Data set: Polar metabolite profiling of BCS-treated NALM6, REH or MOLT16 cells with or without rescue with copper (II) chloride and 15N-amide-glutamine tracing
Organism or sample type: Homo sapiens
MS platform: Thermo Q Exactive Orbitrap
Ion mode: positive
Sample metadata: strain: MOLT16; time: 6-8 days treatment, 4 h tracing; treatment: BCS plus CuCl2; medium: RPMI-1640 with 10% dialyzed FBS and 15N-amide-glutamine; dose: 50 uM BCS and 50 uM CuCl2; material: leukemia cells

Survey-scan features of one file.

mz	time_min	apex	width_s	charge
154.990	0.12	3.0e5	111	-
124.083	0.27	3.5e5	14	-
139.098	0.42	9.1e5	6	-
166.098	0.42	9.1e5	6	-
127.087	0.42	8.9e5	6	-
181.109	0.42	8.9e5	6	-
130.098	0.42	8.6e5	6	-
131.082	0.42	8.6e5	6	-
150.103	0.42	8.4e5	6	-
168.113	0.42	8.3e5	6	-
141.077	0.42	7.9e5	6	-
145.097	0.42	7.6e5	6	-
165.077	0.42	7.6e5	6	-
197.104	0.42	7.5e5	6	-
220.119	0.42	7.4e5	6	-
129.102	0.42	7.3e5	6	-
194.104	0.42	7.0e5	6	-
175.098	0.42	6.8e5	6	-
89.071	0.42	6.8e5	6	-
209.103	0.42	6.8e5	6	-
208.119	0.42	6.7e5	6	-
144.077	0.42	6.4e5	6	-
114.066	0.42	6.4e5	6	-
183.088	0.42	6.3e5	6	-
191.093	0.42	6.2e5	6	-
168.077	0.42	6.0e5	6	-
195.088	0.42	5.9e5	6	-
206.104	0.42	5.9e5	6	-
116.082	0.42	5.9e5	6	-
158.093	0.42	5.8e5	6	-
207.124	0.42	5.8e5	6	-
182.093	0.42	5.8e5	6	-
142.061	0.42	5.7e5	6	-
190.109	0.42	5.6e5	8	-
184.108	0.42	5.6e5	6	-
164.082	0.42	5.6e5	6	-
84.056	0.42	5.4e5	6	-
95.060	0.42	5.3e5	6	-
164.093	0.42	5.3e5	6	-
123.067	0.42	4.9e5	6	-
177.114	0.42	4.9e5	6	-
236.114	0.42	4.8e5	6	-
141.066	0.42	4.8e5	6	-
211.119	0.42	4.8e5	8	-
148.087	0.42	4.8e5	6	-
205.108	0.42	4.7e5	6	-
161.082	0.42	4.7e5	6	-
232.119	0.42	4.7e5	6	-
143.082	0.42	4.6e5	6	-
183.124	0.42	4.6e5	6	-
124.051	0.42	4.4e5	6	-
99.092	0.42	4.4e5	6	-
176.093	0.42	4.4e5	6	-
111.055	0.42	4.4e5	6	-
202.109	0.42	4.3e5	8	-
178.098	0.42	4.3e5	9	-
185.104	0.42	4.1e5	6	-
172.108	0.42	4.1e5	9	-
217.119	0.42	4.1e5	8	-
223.119	0.42	4.1e5	9	-
144.113	0.42	4.0e5	6	-
218.103	0.42	4.0e5	6	-
156.113	0.42	4.0e5	6	-
171.088	0.42	3.8e5	6	-
129.066	0.42	3.7e5	6	-
213.099	0.42	3.6e5	6	-
109.076	0.42	3.6e5	6	-
134.071	0.42	3.6e5	8	-
250.129	0.42	3.5e5	9	-
238.130	0.42	3.5e5	6	-
234.135	0.42	3.5e5	6	-
248.114	0.42	3.3e5	8	-
224.114	0.42	3.3e5	6	-
199.119	0.42	3.3e5	6	-
222.135	0.42	3.3e5	6	-
180.088	0.42	3.2e5	9	-
180.113	0.42	3.2e5	6	-
75.055	0.42	3.1e5	6	-
247.129	0.42	3.1e5	9	-
155.082	0.42	3.1e5	6	-
186.088	0.42	3.1e5	6	-
137.071	0.42	3.0e5	6	-
100.087	0.42	3.0e5	6	-
210.099	0.42	3.0e5	8	-
100.051	0.42	3.0e5	9	-
204.124	0.42	3.0e5	6	-
108.056	0.42	3.0e5	9	-
114.103	0.42	2.9e5	6	-
189.114	0.42	2.9e5	8	-
212.114	0.42	2.9e5	6	-
216.124	0.42	2.9e5	9	-
188.093	0.42	2.9e5	6	-
177.077	0.42	2.8e5	6	-
169.072	0.42	2.8e5	8	-
181.072	0.42	2.7e5	8	-
194.093	0.42	2.7e5	9	-
196.108	0.42	2.7e5	9	-
233.114	0.42	2.7e5	9	-
154.061	0.42	2.7e5	8	-
246.134	0.42	2.7e5	9	-
150.066	0.42	2.7e5	8	-
127.050	0.42	2.6e5	6	-
180.077	0.42	2.5e5	9	-
173.104	0.42	2.5e5	9	-
182.104	0.42	2.5e5	6	-
192.088	0.42	2.4e5	6	-
219.124	0.42	2.4e5	9	-
244.119	0.42	2.4e5	9	-
198.099	0.42	2.4e5	9	-
146.093	0.42	2.3e5	6	-
141.102	0.42	2.3e5	6	-
135.067	0.42	2.3e5	6	-
187.098	0.42	2.3e5	8	-
231.135	0.42	2.2e5	9	-
210.135	0.42	2.2e5	6	-
157.109	0.42	2.2e5	6	-
273.145	0.42	2.2e5	9	-
235.119	0.42	2.2e5	9	-
157.097	0.42	2.2e5	6	-
263.124	0.42	2.1e5	9	-
203.093	0.42	2.1e5	9	-
200.103	0.42	2.1e5	5	-
162.103	0.42	2.1e5	9	-
130.061	0.42	2.0e5	8	-
204.088	0.42	2.0e5	6	-
174.088	0.42	2.0e5	14	-
217.108	0.42	2.0e5	11	-
214.109	0.42	2.0e5	9	-
139.062	0.42	2.0e5	9	-
207.088	0.42	2.0e5	9	-
151.087	0.42	1.9e5	6	-
230.103	0.42	1.9e5	9	-
191.129	0.42	1.8e5	8	-
199.083	0.42	1.8e5	11	-
160.108	0.42	1.8e5	8	-
100.039	0.42	1.7e5	8	-
99.067	0.42	1.7e5	8	-
243.135	0.42	1.7e5	11	-
201.099	0.42	1.7e5	6	-
153.102	0.42	1.7e5	9	-
114.055	0.42	1.6e5	6	-
132.077	0.42	1.6e5	8	-
160.072	0.42	1.6e5	8	-
133.061	0.42	1.6e5	6	-
98.060	0.42	1.5e5	5	-
151.062	0.42	1.5e5	6	-
228.124	0.42	1.4e5	6	-
127.098	0.42	1.4e5	8	-
176.082	0.42	1.4e5	9	-
135.055	0.42	1.4e5	6	-
143.093	0.42	1.3e5	6	-
185.092	0.42	9.0e4	20	-
193.109	0.57	2.8e5	8	-
124.083	0.83	3.0e5	20	-
124.083	0.83	2.4e5	18	-
238.199	0.88	8.0e4	73	-
97.076	0.91	7.8e5	8	-
73.076	0.91	7.6e5	6	-
136.087	0.91	5.8e5	32	-
156.077	0.91	4.4e5	8	-
193.109	0.91	3.7e5	6	-
117.066	0.91	3.5e5	6	-
170.093	0.91	3.5e5	6	-
102.066	0.91	3.3e5	6	-
141.077	0.91	2.9e5	6	-
197.104	0.91	2.5e5	6	-
168.113	0.91	2.3e5	8	-
131.082	0.91	2.3e5	6	-
158.093	0.91	2.1e5	9	-
208.120	0.91	2.1e5	9	-
209.104	0.91	1.9e5	6	-
168.077	0.91	1.9e5	8	-
182.093	0.91	1.9e5	6	-
206.104	0.91	1.8e5	9	-
191.093	0.91	1.7e5	11	-
129.066	0.91	1.6e5	8	-
195.088	0.91	1.6e5	6	-
116.082	0.91	1.6e5	6	-
217.119	0.91	1.5e5	8	-
224.114	0.91	1.5e5	9	-
100.051	0.91	1.3e5	8	-
236.114	0.91	1.2e5	8	-
181.072	0.91	1.1e5	8	-
223.119	0.91	1.0e5	8	-
212.114	0.91	1.0e5	12	-
250.129	0.91	9.1e4	11	-
207.088	0.91	9.1e4	8	-
157.109	0.91	8.5e4	8	-
157.097	0.91	8.3e4	41	-
192.088	0.91	7.9e4	11	-
237.196	0.96	4.4e5	81	-
119.082	1.13	3.7e5	15	-
124.093	1.13	2.0e5	9	-
130.061	1.13	8.9e4	17	-
185.104	1.16	9.6e4	15	-
196.109	1.16	8.8e4	8	-
211.119	1.16	8.5e4	9	-
124.083	1.29	2.7e5	30	-
98.048	1.29	1.0e5	23	-
136.087	1.46	5.3e5	20	-
182.191	1.46	4.7e5	53	1
229.119	1.46	8.9e4	12	-
223.119	1.46	8.3e4	17	-
173.082	1.46	8.1e4	15	-
124.083	1.62	2.2e5	9	-
339.288	1.67	3.5e5	12	-
909.543	1.67	3.4e5	9	1
86.084	1.67	1.7e5	6	-
887.559	1.69	9.1e5	15	1
629.547	1.69	3.9e5	16	-
876.554	1.69	3.0e5	13	1
577.518	1.69	2.8e5	22	1
100.509	1.69	2.1e5	12	-
810.524	1.69	2.1e5	12	-
606.554	1.69	1.8e5	6	-
864.567	1.69	1.6e5	6	-
85.393	1.69	1.4e5	10	-
788.540	1.72	7.6e5	13	1
680.475	1.72	6.4e5	25	1
902.572	1.72	4.9e5	13	1
880.584	1.72	4.3e5	19	-
918.369	1.72	3.8e5	9	1
87.398	1.72	3.3e5	18	-
932.620	1.72	2.9e5	9	-
81.504	1.72	2.6e5	22	-
930.604	1.72	2.5e5	10	-
84.284	1.72	2.3e5	13	-
79.840	1.72	2.3e5	25	-
901.341	1.72	2.2e5	9	1
603.535	1.72	2.1e5	9	-
775.540	1.72	2.0e5	10	-
811.527	1.72	1.8e5	6	-
824.577	1.72	1.5e5	12	-
786.521	1.72	1.4e5	7	-
734.496	1.72	1.4e5	6	-
869.367	1.74	8.7e5	10	1
663.452	1.74	7.6e5	15	-
674.281	1.74	7.6e5	12	1
755.570	1.74	5.6e5	51	-
886.396	1.74	5.5e5	12	1
90.066	1.74	5.1e5	9	-
882.599	1.74	4.7e5	15	1
676.297	1.74	4.0e5	12	-
88.289	1.74	4.0e5	6	-
520.509	1.74	3.4e5	19	-
691.309	1.74	3.2e5	10	-
87.623	1.74	3.2e5	6	-
702.536	1.74	2.6e5	22	-
87.510	1.74	2.6e5	10	-
658.290	1.74	2.5e5	10	-
755.533	1.74	2.3e5	41	-
83.617	1.74	2.2e5	12	-
672.270	1.74	2.2e5	13	-
526.362	1.74	2.2e5	12	2
861.611	1.74	2.0e5	9	-
88.064	1.74	1.6e5	6	-
865.573	1.74	1.6e5	9	1
774.630	1.77	7.8e5	35	1
854.564	1.77	5.4e5	22	1
351.242	1.77	3.2e5	10	-
738.539	1.77	3.0e5	32	1
605.550	1.77	3.0e5	16	-
87.063	1.77	3.0e5	12	-
85.394	1.77	2.7e5	34	-
167.034	1.77	1.9e5	12	-
88.400	1.77	1.7e5	7	-
85.398	1.79	8.1e5	23	-
256.850	1.79	5.4e5	15	3
654.330	1.79	4.8e5	12	1
700.568	1.79	3.6e5	22	-
88.513	1.79	3.5e5	9	-
90.177	1.79	3.2e5	9	-
742.534	1.79	2.5e5	23	-
764.552	1.79	2.1e5	26	-
71.086	1.79	1.5e5	7	-
87.287	1.79	1.3e5	7	-
856.578	1.81	7.7e5	16	1
87.399	1.81	7.6e5	23	-
84.507	1.81	7.6e5	4	-
86.951	1.81	7.4e5	25	-
824.648	1.81	7.1e5	23	1
858.592	1.81	6.4e5	13	-
81.506	1.81	6.3e5	25	-
79.841	1.81	6.3e5	26	-
90.066	1.81	6.3e5	17	-
740.520	1.81	6.0e5	23	1
693.557	1.81	5.8e5	19	-
745.555	1.81	5.4e5	29	-
89.842	1.81	5.1e5	20	-
449.336	1.81	5.0e5	13	-
84.285	1.81	4.9e5	26	-
664.457	1.81	4.6e5	31	-
754.529	1.81	4.6e5	47	-
88.289	1.81	4.6e5	15	-
772.542	1.81	4.5e5	16	-
800.610	1.81	4.4e5	23	-
81.393	1.81	4.4e5	29	-
722.592	1.81	4.1e5	29	-
84.619	1.81	3.9e5	28	-
860.608	1.81	3.7e5	12	-
774.536	1.81	3.6e5	23	-
742.571	1.81	3.6e5	20	-
87.623	1.81	3.6e5	25	-
436.341	1.81	3.5e5	19	-
81.618	1.81	3.3e5	7	-
354.335	1.81	3.2e5	28	-
82.955	1.81	3.2e5	29	-
369.350	1.81	3.1e5	25	-
184.070	1.81	3.1e5	26	-
79.952	1.81	3.0e5	19	-
87.511	1.81	3.0e5	25	-
722.507	1.81	2.9e5	35	-
87.175	1.81	2.9e5	26	-
78.174	1.81	2.8e5	6	-
86.079	1.81	2.8e5	10	-
86.950	1.81	2.7e5	22	-
764.518	1.81	2.5e5	23	-
712.524	1.81	2.4e5	16	-
536.505	1.81	2.4e5	12	-
125.000	1.81	2.4e5	22	-
85.397	1.81	2.3e5	35	-
89.954	1.81	2.3e5	22	-
84.732	1.81	2.3e5	26	-
80.502	1.81	2.3e5	28	-
824.611	1.81	2.2e5	10	-
756.579	1.81	1.9e5	9	-
85.174	1.81	1.7e5	7	-
88.624	1.81	1.7e5	7	-
87.735	1.81	1.7e5	10	-
728.519	1.84	6.8e5	19	1
704.518	1.84	5.0e5	23	1
190.050	1.84	4.4e5	28	-
378.967	1.84	2.5e5	12	-
620.434	1.84	2.4e5	22	-
822.596	1.84	2.2e5	22	-
82.951	1.84	1.9e5	20	-
312.100	1.86	7.1e5	16	-
352.319	1.86	6.5e5	25	1
338.340	1.86	5.3e5	31	-
690.537	1.86	4.3e5	17	-
312.325	1.86	4.1e5	16	-
706.570	1.86	3.7e5	31	1
284.069	1.86	3.0e5	13	-
804.548	1.86	2.8e5	28	1
576.410	1.86	2.4e5	22	-
752.513	1.86	2.3e5	12	-
90.177	1.86	2.1e5	20	-
870.989	1.86	2.0e5	17	-
678.501	1.86	2.0e5	15	-
728.552	1.86	1.8e5	17	-
462.966	1.86	1.6e5	22	-
692.519	1.86	1.5e5	9	-
81.729	1.86	1.4e5	9	-
650.437	1.89	6.2e5	20	1
689.554	1.89	4.7e5	28	-
406.998	1.89	4.1e5	20	-
78.174	1.89	3.9e5	23	-
466.174	1.89	3.7e5	22	-
401.340	1.89	3.4e5	28	-
421.317	1.89	3.1e5	17	-
556.301	1.89	3.1e5	16	-
749.579	1.89	3.1e5	22	-
740.555	1.89	2.8e5	48	-
859.597	1.89	2.8e5	23	-
773.545	1.89	2.6e5	12	-
81.618	1.89	2.6e5	28	-
475.087	1.89	2.6e5	29	-
313.142	1.89	2.5e5	44	-
367.334	1.89	2.3e5	31	-
449.148	1.89	2.3e5	7	-
729.588	1.89	2.2e5	28	-
293.174	1.89	2.1e5	15	-
648.626	1.89	2.0e5	39	-
791.620	1.89	1.9e5	26	-
801.614	1.89	1.9e5	22	-
502.244	1.89	1.3e5	12	-
675.537	1.91	4.7e5	23	1
221.117	1.91	4.5e5	13	-
444.031	1.91	4.0e5	17	-
678.465	1.91	3.7e5	23	-
731.603	1.91	2.6e5	28	-
291.252	1.91	2.6e5	20	-
554.286	1.91	2.2e5	16	-
532.385	1.91	2.2e5	28	-
425.010	1.91	2.1e5	9	-
388.211	1.91	2.1e5	23	-
377.165	1.91	2.0e5	203	-
402.343	1.91	1.7e5	9	-
558.317	1.91	1.6e5	12	-
78.286	1.91	1.4e5	20	-
443.040	1.93	8.8e5	17	-
105.034	1.93	7.8e5	28	-
329.004	1.93	5.7e5	25	-
295.189	1.93	5.3e5	17	-
327.007	1.93	5.1e5	28	-
336.325	1.93	4.6e5	34	-
441.126	1.93	3.7e5	20	-
862.621	1.93	3.2e5	26	-
209.117	1.93	3.1e5	17	-
369.237	1.93	3.0e5	10	-
